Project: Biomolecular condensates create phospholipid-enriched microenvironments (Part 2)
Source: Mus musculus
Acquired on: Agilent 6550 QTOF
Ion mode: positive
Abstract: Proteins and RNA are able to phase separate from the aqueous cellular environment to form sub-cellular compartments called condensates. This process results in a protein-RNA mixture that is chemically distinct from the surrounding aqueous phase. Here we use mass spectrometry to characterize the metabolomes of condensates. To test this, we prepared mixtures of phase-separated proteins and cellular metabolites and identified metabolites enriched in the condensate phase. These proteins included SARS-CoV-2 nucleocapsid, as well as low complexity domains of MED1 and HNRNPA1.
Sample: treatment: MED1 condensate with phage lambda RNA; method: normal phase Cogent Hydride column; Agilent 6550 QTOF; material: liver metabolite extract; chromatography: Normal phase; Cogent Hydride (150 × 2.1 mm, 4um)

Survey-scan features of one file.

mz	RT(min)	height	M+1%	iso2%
448.4	1.87	3.0e4	-	-
118.1	1.87	2.5e4	-	-
301.2	1.87	2.4e4	-	-
331.1	1.87	2.0e4	-	-
730.6	1.89	2.3e4	-	-
301.2	1.96	3.2e4	-	-
315.3	1.97	3.3e4	-	-
369.3	1.97	2.5e4	-	-
708.5	1.97	2.3e4	-	-
239.2	1.97	1.9e4	-	-
156.1	1.97	1.9e4	-	-
216.2	1.97	1.8e4	-	-
181.1	2.00	2.6e4	-	-
183.1	2.00	1.9e4	-	-
253.2	2.02	2.1e4	-	-
149.0	2.02	2.1e4	-	-
109.1	2.02	1.8e4	-	-
610.1	2.02	1.7e4	-	-
301.2	2.04	3.2e4	-	-
329.3	2.04	2.9e4	-	-
273.2	2.04	2.1e4	-	-
402.3	2.04	1.9e4	-	-
288.2	2.04	1.9e4	-	-
111.0	2.04	1.9e4	-	-
370.3	2.06	2.9e4	-	-
357.3	2.06	2.5e4	-	-
372.3	2.06	2.5e4	-	-
258.2	2.06	2.0e4	-	-
225.2	2.06	1.9e4	-	-
512.4	2.06	1.8e4	-	-
383.3	2.06	1.8e4	-	-
274.2	2.06	1.8e4	-	-
211.2	2.06	1.7e4	-	-
385.3	2.06	1.6e4	-	-
344.3	2.07	2.6e4	-	-
383.4	2.07	2.1e4	-	-
356.3	2.07	1.9e4	-	-
397.4	2.07	1.6e4	-	-
343.3	2.09	2.8e4	-	-
374.3	2.09	2.6e4	-	-
325.3	2.09	2.6e4	-	-
286.2	2.09	2.6e4	-	-
342.3	2.09	2.3e4	-	-
492.4	2.09	2.3e4	-	-
369.3	2.09	2.1e4	-	-
576.4	2.09	1.7e4	-	-
371.3	2.10	2.9e4	-	-
346.3	2.10	2.6e4	-	-
276.2	2.10	2.5e4	-	-
199.1	2.10	2.5e4	-	-
260.2	2.10	2.4e4	-	-
316.2	2.10	2.3e4	-	-
302.2	2.10	2.1e4	-	-
370.3	2.10	1.9e4	-	-
318.2	2.10	1.8e4	-	-
384.4	2.10	1.6e4	-	-
571.5	2.12	2.9e4	-	-
199.1	2.12	2.2e4	-	-
225.1	2.12	2.2e4	-	-
186.1	2.12	1.9e4	-	-
287.2	2.14	2.5e4	-	-
223.2	2.14	2.4e4	-	-
267.2	2.14	2.0e4	-	-
232.2	2.14	1.8e4	-	-
367.3	2.14	1.7e4	-	-
267.2	2.14	1.6e4	-	-
688.5	2.17	2.7e4	-	-
360.3	2.17	2.4e4	-	-
272.2	2.17	2.4e4	-	-
766.5	2.17	2.2e4	-	-
416.2	2.17	2.2e4	-	-
287.2	2.17	2.0e4	-	-
385.3	2.17	1.7e4	-	-
684.6	2.17	1.7e4	-	-
237.1	2.19	2.9e4	-	-
343.3	2.19	2.8e4	-	-
353.3	2.19	2.3e4	-	-
237.2	2.19	2.1e4	-	-
556.4	2.19	1.9e4	-	-
339.3	2.19	1.7e4	-	-
388.3	2.20	2.2e4	-	-
146.1	2.22	2.0e4	-	-
97.1	2.22	2.0e4	-	-
351.2	2.22	1.8e4	-	-
358.3	2.24	2.3e4	-	-
253.2	2.25	2.0e4	-	-
536.4	2.25	1.9e4	-	-
620.4	2.25	1.7e4	-	-
385.3	2.25	1.5e4	-	-
88.0	2.27	2.4e4	-	-
113.0	2.29	2.8e4	-	-
230.2	2.32	2.7e4	-	-
561.1	2.32	1.8e4	-	-
202.1	2.35	2.9e4	-	-
728.6	2.35	2.3e4	-	-
259.2	2.35	2.1e4	-	-
600.5	2.37	2.0e4	-	-
136.1	2.40	2.2e4	-	-
158.1	2.40	1.7e4	-	-
232.2	2.40	1.6e4	-	-
664.5	2.42	2.0e4	-	-
732.5	2.48	2.0e4	-	-
772.6	2.55	2.9e4	-	-
475.3	2.57	1.6e4	-	-
439.1	2.60	1.6e4	-	-
538.3	2.62	3.1e4	-	-
644.5	2.62	1.8e4	-	-
301.2	2.63	2.4e4	-	-
351.2	2.67	1.7e4	-	-
273.2	2.68	2.0e4	-	-
86.1	2.70	2.9e4	-	-
302.2	2.70	1.8e4	-	-
360.3	2.72	2.2e4	-	-
95.1	2.72	2.1e4	-	-
183.1	2.72	2.0e4	-	-
232.2	2.73	1.9e4	-	-
267.2	2.73	1.8e4	-	-
637.3	2.73	1.8e4	-	-
181.1	2.75	2.5e4	-	-
300.3	2.75	2.2e4	-	-
111.0	2.75	2.0e4	-	-
97.1	2.75	1.9e4	-	-
276.2	2.77	2.6e4	-	-
149.0	2.77	2.4e4	-	-
259.2	2.77	2.2e4	-	-
301.2	2.78	3.3e4	-	-
215.1	2.78	1.9e4	-	-
253.2	2.78	1.7e4	-	-
432.2	2.80	2.9e4	-	-
229.1	2.80	2.7e4	-	-
243.2	2.80	2.5e4	-	-
209.2	2.80	2.4e4	-	-
273.2	2.80	2.2e4	-	-
167.1	2.80	2.2e4	-	-
353.3	2.80	2.1e4	-	-
216.2	2.80	2.1e4	-	-
328.3	2.80	2.1e4	-	-
369.3	2.80	2.0e4	-	-
272.2	2.80	2.0e4	-	-
388.3	2.80	1.9e4	-	-
318.2	2.80	1.8e4	-	-
246.2	2.82	2.9e4	-	-
287.2	2.82	2.7e4	-	-
260.2	2.82	2.4e4	-	-
369.3	2.82	2.3e4	-	-
357.3	2.82	2.3e4	-	-
286.2	2.82	2.2e4	-	-
316.3	2.82	2.0e4	-	-
342.3	2.82	1.9e4	-	-
200.1	2.83	1.8e4	-	-
257.2	2.85	3.3e4	-	-
816.6	2.85	3.0e4	-	-
876.7	2.85	2.8e4	-	-
199.1	2.85	2.5e4	-	-
374.3	2.85	2.2e4	-	-
225.1	2.85	2.1e4	-	-
332.2	2.85	2.1e4	-	-
302.2	2.85	2.0e4	-	-
199.2	2.87	2.3e4	-	-
344.3	2.88	2.1e4	-	-
372.3	2.88	2.1e4	-	-
111.0	2.88	1.7e4	-	-
343.3	2.90	2.7e4	-	-
223.2	2.90	2.1e4	-	-
211.1	2.90	2.0e4	-	-
153.1	2.92	2.5e4	-	-
371.3	2.92	2.4e4	-	-
253.2	2.92	2.1e4	-	-
358.3	2.93	2.1e4	-	-
416.2	2.93	1.9e4	-	-
325.3	2.95	2.3e4	-	-
788.6	3.01	1.8e4	-	-
329.3	3.05	2.5e4	-	-
331.1	3.08	2.0e4	-	-
438.4	3.11	1.7e4	-	-
697.3	3.13	1.8e4	-	-
100.1	3.13	1.7e4	-	-
747.6	3.15	3.0e4	-	-
266.1	3.31	2.6e4	-	-
920.7	3.31	2.4e4	-	-
229.1	3.36	1.9e4	-	-
355.3	3.40	2.4e4	-	-
266.1	3.41	2.4e4	-	-
125.1	3.59	2.0e4	-	-
992.7	3.63	2.7e4	-	-
271.2	3.66	2.5e4	-	-
878.6	3.66	2.0e4	-	-
904.7	3.69	3.1e4	-	-
250.1	3.69	2.3e4	-	-
245.1	3.71	2.9e4	-	-
877.2	3.73	2.4e4	-	-
159.1	3.83	3.0e4	-	-
241.2	4.50	2.7e4	-	-
269.2	4.54	2.7e4	-	-
241.2	4.60	2.8e4	-	-
152.1	4.60	2.4e4	-	-
269.2	4.62	3.1e4	-	-
342.0	4.63	3.3e4	-	-
213.2	4.75	2.4e4	-	-
255.2	4.80	2.9e4	-	-
